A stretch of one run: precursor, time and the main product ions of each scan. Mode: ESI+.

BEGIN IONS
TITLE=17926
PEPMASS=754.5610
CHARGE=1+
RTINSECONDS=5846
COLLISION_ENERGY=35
738.5859 100
710.4990 28
699.4318 30
696.6223 9
695.6109 22
624.6155 11
615.6427 56
614.4506 29
589.4506 12
505.5579 50
478.7716 13
471.4411 23
413.1719 44
392.6876 12
281.1531 26
END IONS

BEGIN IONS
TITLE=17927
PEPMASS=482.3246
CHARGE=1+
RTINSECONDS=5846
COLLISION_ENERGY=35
465.0843 5
464.2521 100
423.2316 1
313.3735 22
300.2922 2
241.1432 3
170.0007 3
END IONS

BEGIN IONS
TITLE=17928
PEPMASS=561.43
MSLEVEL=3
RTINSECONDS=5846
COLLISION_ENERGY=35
543.3610 100
469.3198 3
413.1536 4
387.3718 2
369.2316 2
313.3597 13
304.8004 5
287.0953 9
231.2109 4
END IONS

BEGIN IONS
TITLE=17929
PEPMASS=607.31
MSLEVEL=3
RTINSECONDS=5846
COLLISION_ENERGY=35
551.3530 100
495.2245 34
END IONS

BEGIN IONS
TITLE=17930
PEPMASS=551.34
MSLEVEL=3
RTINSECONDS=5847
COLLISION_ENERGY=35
495.3486 100
END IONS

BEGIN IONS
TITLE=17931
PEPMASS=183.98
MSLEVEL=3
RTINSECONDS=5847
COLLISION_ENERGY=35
175.0765 5
166.0603 6
125.1278 22
85.8693 100
71.0591 4
59.9801 13
END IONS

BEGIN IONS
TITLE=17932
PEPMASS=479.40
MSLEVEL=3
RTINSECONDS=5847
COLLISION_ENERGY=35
461.3560 2
451.5341 1
433.6266 1
420.2909 100
419.3272 18
417.2030 2
345.6202 1
284.3969 1
238.0052 2
227.0402 3
181.2730 1
164.1360 2
163.0364 5
132.2262 2
END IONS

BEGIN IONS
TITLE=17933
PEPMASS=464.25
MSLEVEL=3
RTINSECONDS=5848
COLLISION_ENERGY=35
436.4405 34
422.4473 100
END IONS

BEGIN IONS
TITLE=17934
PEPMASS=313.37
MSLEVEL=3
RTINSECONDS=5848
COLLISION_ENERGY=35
257.2320 100
239.1472 36
221.1720 17
151.8973 6
123.3259 22
110.8934 17
108.9102 36
98.9888 8
END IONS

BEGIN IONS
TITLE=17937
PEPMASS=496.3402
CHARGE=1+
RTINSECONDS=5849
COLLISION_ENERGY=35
478.4061 100
440.3809 1
184.0760 83
END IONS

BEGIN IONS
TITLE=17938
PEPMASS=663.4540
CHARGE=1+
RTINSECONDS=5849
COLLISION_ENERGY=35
607.3066 100
551.4210 46
550.8020 4
495.2949 5
END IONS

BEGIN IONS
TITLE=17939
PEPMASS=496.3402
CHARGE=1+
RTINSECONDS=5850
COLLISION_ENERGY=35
479.4095 90
478.4373 55
441.3326 2
185.0941 19
184.0058 100
END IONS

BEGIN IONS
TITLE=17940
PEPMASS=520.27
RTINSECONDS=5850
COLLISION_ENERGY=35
503.0668 1
502.4002 71
489.1308 100
460.3381 2
442.2921 1
383.1627 4
369.0493 10
293.1835 3
184.1114 16
END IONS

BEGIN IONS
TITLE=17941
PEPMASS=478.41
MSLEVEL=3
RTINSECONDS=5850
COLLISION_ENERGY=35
419.3107 100
283.2546 8
239.0538 1
162.8646 4
END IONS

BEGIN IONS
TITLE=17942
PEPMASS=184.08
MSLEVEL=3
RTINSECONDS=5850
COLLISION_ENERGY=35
166.0348 1
144.9107 1
124.9871 31
85.9808 100
70.8863 2
59.9874 6
END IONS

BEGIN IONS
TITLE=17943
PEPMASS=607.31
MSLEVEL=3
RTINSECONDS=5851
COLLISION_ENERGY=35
551.3510 100
495.3527 31
END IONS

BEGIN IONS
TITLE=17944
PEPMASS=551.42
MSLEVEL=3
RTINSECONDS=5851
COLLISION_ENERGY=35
495.2557 100
439.1395 1
END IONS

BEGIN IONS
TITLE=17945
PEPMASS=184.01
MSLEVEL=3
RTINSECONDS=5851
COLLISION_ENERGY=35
165.9222 1
158.4488 1
124.8917 35
103.8330 1
85.9450 100
59.8734 18
END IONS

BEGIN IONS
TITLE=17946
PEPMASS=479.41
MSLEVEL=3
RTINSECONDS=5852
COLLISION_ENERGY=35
420.3187 100
419.2611 21
296.3256 2
284.2474 4
239.1607 1
181.0490 2
163.0439 4
END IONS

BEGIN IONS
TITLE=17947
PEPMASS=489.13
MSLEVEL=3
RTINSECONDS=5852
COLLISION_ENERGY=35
383.1453 100
369.2249 57
367.0081 4
293.1439 49
281.1850 4
265.0045 13
263.0379 9
247.0755 14
232.9871 11
229.0750 42
223.1993 3
209.1156 13
207.1714 6
202.9478 4
197.1061 5
185.2263 4
159.0827 3
150.0693 4
END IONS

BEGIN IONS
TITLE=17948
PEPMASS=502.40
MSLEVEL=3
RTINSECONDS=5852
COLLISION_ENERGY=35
443.3075 100
319.4157 1
307.3955 4
289.3429 2
280.1687 3
264.3091 3
263.1782 1
184.0457 2
END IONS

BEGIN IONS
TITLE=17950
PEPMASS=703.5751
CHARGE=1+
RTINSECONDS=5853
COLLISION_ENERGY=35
687.6813 4
686.4634 41
685.4909 100
658.1008 1
645.4133 2
626.3602 7
588.5851 3
575.5690 3
563.4312 21
524.5363 3
502.9270 3
452.6927 4
421.3101 2
418.8270 3
365.4403 3
335.3758 3
315.9619 1
END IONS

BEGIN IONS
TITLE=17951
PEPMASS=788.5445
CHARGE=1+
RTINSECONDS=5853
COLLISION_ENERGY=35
690.8273 1
604.1871 1
603.5452 100
END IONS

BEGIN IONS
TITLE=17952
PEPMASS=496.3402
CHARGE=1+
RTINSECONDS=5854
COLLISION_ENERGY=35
478.4202 100
184.0513 70
END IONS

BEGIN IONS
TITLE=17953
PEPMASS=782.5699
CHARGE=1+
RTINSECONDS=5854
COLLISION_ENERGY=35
763.4216 28
747.4203 10
739.7438 8
716.2578 14
677.6240 16
664.6508 35
663.1500 7
641.8998 48
526.6846 11
522.1841 20
504.9203 7
496.4833 38
478.5724 13
470.4082 7
434.3949 12
349.7496 8
262.0794 100
243.8286 12
END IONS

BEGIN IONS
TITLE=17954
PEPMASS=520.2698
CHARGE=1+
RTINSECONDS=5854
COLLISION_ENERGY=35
502.4219 38
489.0895 100
383.0218 4
369.0176 10
293.1824 3
265.0003 1
184.0818 9
END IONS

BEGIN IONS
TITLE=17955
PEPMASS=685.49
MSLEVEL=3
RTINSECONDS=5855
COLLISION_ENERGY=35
626.4223 100
502.5162 14
184.5964 6
END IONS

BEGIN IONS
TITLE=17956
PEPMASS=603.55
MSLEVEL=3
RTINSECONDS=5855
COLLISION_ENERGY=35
547.5578 5
529.5601 26
501.7636 13
451.4800 6
369.7559 5
341.4597 23
339.3199 16
323.3107 34
321.3475 19
319.2336 100
267.1876 15
265.2668 43
263.1655 46
247.3452 24
245.4063 17
211.3083 6
189.1333 23
177.2970 5
END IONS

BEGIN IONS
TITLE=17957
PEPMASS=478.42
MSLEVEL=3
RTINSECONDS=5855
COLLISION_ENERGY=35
419.3560 100
283.2751 3
162.9444 2
END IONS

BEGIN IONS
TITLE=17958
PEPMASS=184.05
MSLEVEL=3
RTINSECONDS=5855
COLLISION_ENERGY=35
166.1847 6
125.0019 26
104.1290 4
86.0209 100
59.8505 10
END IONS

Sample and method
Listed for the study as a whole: food metagenome, blank sample
MS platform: LTQ-FT (Thermo Fisher Scientific)
Run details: organism: food metagenome; food: Bread
Data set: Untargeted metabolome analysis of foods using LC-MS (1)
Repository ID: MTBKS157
